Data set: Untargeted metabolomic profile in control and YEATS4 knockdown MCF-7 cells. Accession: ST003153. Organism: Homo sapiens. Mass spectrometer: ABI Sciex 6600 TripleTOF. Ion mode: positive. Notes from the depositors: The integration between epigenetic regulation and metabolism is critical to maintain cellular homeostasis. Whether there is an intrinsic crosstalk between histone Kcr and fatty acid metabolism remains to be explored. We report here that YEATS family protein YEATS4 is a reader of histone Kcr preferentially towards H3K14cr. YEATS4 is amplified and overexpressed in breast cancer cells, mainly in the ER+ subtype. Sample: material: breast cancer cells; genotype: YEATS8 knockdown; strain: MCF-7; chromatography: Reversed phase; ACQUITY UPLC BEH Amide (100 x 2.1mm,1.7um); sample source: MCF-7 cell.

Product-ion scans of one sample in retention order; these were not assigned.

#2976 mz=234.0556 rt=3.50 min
111.048   1.000
190.060   1.000
83.051   0.800
155.072   0.800
55.058   0.600
173.085   0.600
191.164   0.600
99.051   0.400
101.067   0.400
123.059   0.400
131.025   0.400
174.029   0.400
199.102   0.400
202.038   0.400

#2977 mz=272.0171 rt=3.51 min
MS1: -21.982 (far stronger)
190.011   1.000
137.055   0.313
147.000   0.313
171.998   0.313
181.985   0.313
196.021   0.313
47.930   0.157
69.987   0.157
75.032   0.157
83.060   0.157
98.949   0.157
107.086   0.157
110.044   0.157
116.013   0.157

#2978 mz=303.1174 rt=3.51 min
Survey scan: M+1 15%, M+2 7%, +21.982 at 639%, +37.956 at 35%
152.061   1.000
135.032   0.062

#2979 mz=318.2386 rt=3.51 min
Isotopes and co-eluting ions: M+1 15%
152.063   1.000
85.030   0.291
110.034   0.059
147.079   0.059
149.079   0.059
150.063   0.059
167.079   0.059
243.013   0.059
279.225   0.059

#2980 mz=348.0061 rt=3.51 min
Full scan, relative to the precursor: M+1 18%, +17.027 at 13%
287.979   1.000
98.988   0.600
152.063   0.600
136.073   0.400
305.998   0.400
57.069   0.200
85.018   0.200
113.007   0.200
119.860   0.200
147.007   0.200
167.085   0.200
172.950   0.200
176.986   0.200
190.011   0.200

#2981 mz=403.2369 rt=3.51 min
252.181   1.000
78.058   0.045
87.893   0.045
97.085   0.045
129.024   0.045
174.042   0.045
189.976   0.045
217.953   0.045
250.032   0.045
251.024   0.045
260.967   0.045
264.905   0.045
287.983   0.045
314.337   0.045

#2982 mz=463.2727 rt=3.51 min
217.144   1.000
342.022   1.000
70.067   0.667
252.188   0.667
332.169   0.667
73.043   0.333
79.054   0.333
207.111   0.333
211.107   0.333
219.139   0.333
245.145   0.333
262.980   0.333
272.962   0.333
341.025   0.333

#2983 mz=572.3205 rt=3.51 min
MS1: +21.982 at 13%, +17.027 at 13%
387.296   1.000
386.287   0.324
414.969   0.324
57.038   0.162
60.029   0.162
70.070   0.162
220.033   0.162
342.020   0.162
374.374   0.162
400.249   0.162
424.395   0.162
463.230   0.162
511.992   0.162
363.021   0.139

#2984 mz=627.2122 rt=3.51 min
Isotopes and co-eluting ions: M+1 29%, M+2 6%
174.042   1.000
325.101   0.434

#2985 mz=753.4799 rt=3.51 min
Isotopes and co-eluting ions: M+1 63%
753.478   1.000
174.044   0.972
184.086   0.207
325.114   0.155
675.477   0.155
709.506   0.104
68.947   0.052
80.980   0.052
185.117   0.052
230.274   0.052
237.104   0.052
305.183   0.052
422.356   0.052
468.036   0.052

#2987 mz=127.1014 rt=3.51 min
85.079   1.000
43.032   0.800
68.052   0.800
41.040   0.400
44.049   0.200
81.048   0.200
84.084   0.200
110.072   0.200
42.009   0.171
46.929   0.171
48.035   0.171
49.018   0.171
50.026   0.171
52.970   0.171

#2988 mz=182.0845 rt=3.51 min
98.975   1.000
99.980   0.523
83.000   0.354
97.051   0.176
111.008   0.131
54.986   0.112
137.061   0.097
71.953   0.078
101.010   0.058
113.047   0.058
141.042   0.058
43.032   0.039
56.966   0.039
68.025   0.039

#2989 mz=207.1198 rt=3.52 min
120.085   1.000
103.059   0.227
107.050   0.095
42.036   0.087
161.110   0.061
131.053   0.047
79.054   0.043
93.071   0.036
77.039   0.031

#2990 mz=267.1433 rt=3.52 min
120.085   1.000
74.065   0.254
190.011   0.254
226.086   0.254
137.068   0.169
152.059   0.169
179.084   0.169
44.048   0.085
56.049   0.085
57.071   0.085
77.042   0.085
81.038   0.085
84.006   0.085
91.056   0.085

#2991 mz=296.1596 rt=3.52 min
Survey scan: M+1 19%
85.030   1.000
135.047   0.138
149.028   0.104
46.068   0.069
60.079   0.069
109.069   0.069
120.082   0.069
153.063   0.069
190.017   0.069
296.164   0.069
57.071   0.035
59.055   0.035
87.045   0.035
103.042   0.035

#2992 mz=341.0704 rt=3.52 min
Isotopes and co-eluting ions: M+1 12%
214.961   1.000
190.015   0.931
196.949   0.170
85.032   0.102
241.996   0.102
258.973   0.102
46.065   0.068
73.080   0.068
154.941   0.068
256.966   0.068
257.972   0.068
280.974   0.068
77.032   0.034
98.984   0.034

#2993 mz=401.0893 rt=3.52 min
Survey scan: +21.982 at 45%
250.034   1.000
341.061   0.543
190.005   0.364
256.973   0.273
196.945   0.182
214.961   0.182
258.968   0.182
70.067   0.091
72.079   0.091
136.071   0.091
171.136   0.091
208.016   0.091
209.979   0.091
213.131   0.091

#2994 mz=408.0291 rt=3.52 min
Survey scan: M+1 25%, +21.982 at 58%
235.020   1.000
348.000   0.988
257.086   0.378
174.999   0.252
66.958   0.126
67.983   0.126
140.037   0.126
149.043   0.126
152.070   0.126
160.823   0.126
165.060   0.126
174.039   0.126
190.007   0.126
214.938   0.126

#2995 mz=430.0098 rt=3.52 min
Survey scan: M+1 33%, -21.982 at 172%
369.992   1.000
348.003   0.750
196.951   0.500
227.177   0.500
272.006   0.500
279.112   0.500
80.105   0.250
152.058   0.250
162.073   0.250
189.988   0.250
252.295   0.250
256.980   0.250
257.083   0.250
307.258   0.250

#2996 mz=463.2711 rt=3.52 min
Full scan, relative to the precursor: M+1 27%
217.140   1.000
245.134   0.800
70.069   0.400
73.050   0.400
332.179   0.400
341.025   0.400
342.022   0.400
86.096   0.200
111.058   0.200
143.040   0.200
147.063   0.200
227.964   0.200
235.117   0.200
397.961   0.200

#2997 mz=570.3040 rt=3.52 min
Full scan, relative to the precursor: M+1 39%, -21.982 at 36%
385.285   1.000
98.988   0.102
131.056   0.102
152.058   0.102
269.216   0.102
292.083   0.102
297.685   0.102
311.242   0.102
332.166   0.102
463.163   0.102
465.204   0.102
509.994   0.102
511.223   0.102
341.963   0.087

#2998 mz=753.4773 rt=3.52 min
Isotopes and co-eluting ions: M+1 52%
753.482   1.000
184.080   0.584
675.492   0.348
385.293   0.209
709.484   0.209
576.426   0.139
59.009   0.070
214.131   0.070
238.228   0.070
317.777   0.070
380.204   0.070
397.776   0.070
420.334   0.070
472.141   0.070

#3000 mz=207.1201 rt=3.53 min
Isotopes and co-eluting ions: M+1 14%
120.084   1.000
103.056   0.356
107.050   0.092
161.112   0.059
79.057   0.055
42.037   0.047
131.056   0.047

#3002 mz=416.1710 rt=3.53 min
136.063   1.000
265.116   0.378
217.091   0.302
247.103   0.227
256.971   0.151
257.975   0.151
98.980   0.076
103.075   0.076
111.045   0.076
129.057   0.076
137.052   0.076
152.060   0.076
156.819   0.076
203.247   0.076

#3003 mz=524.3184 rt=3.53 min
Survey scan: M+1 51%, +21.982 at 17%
339.297   1.000
97.107   0.049
109.105   0.049
260.060   0.049
265.262   0.049
285.903   0.049
352.308   0.049

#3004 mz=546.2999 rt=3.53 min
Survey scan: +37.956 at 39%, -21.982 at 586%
339.302   1.000
361.286   0.915
208.009   0.533
174.043   0.243
342.730   0.162
162.953   0.081
165.093   0.081
169.089   0.081
175.012   0.081
177.175   0.081
195.976   0.081
197.930   0.081
198.827   0.081
199.772   0.081

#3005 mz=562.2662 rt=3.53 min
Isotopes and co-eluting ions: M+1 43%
475.228   1.000
457.231   0.818
233.085   0.255
398.919   0.255
135.019   0.127
136.933   0.127
145.115   0.127
152.065   0.127
167.847   0.127
172.177   0.127
175.187   0.127
179.843   0.127
208.001   0.127
210.762   0.127

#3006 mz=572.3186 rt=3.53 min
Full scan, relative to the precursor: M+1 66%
387.305   1.000
256.974   0.154
414.958   0.154
459.997   0.154
475.228   0.154
568.579   0.154
147.123   0.077
154.852   0.077
155.078   0.077
161.126   0.077
168.996   0.077
173.025   0.077
198.877   0.077
199.984   0.077

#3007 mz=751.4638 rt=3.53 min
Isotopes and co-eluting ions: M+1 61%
751.468   1.000
673.493   0.356
184.082   0.214
286.812   0.142
387.302   0.142
519.625   0.142
619.529   0.142
673.989   0.142
707.480   0.142
159.823   0.071
164.108   0.071
188.145   0.071
201.829   0.071
204.790   0.071

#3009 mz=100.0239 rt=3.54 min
58.028   1.000
42.034   0.667
59.053   0.667
41.029   0.333
43.022   0.333
54.987   0.333
55.985   0.333
56.967   0.333
69.034   0.333
70.066   0.333
71.962   0.333
83.070   0.333
40.023   0.286
44.053   0.286
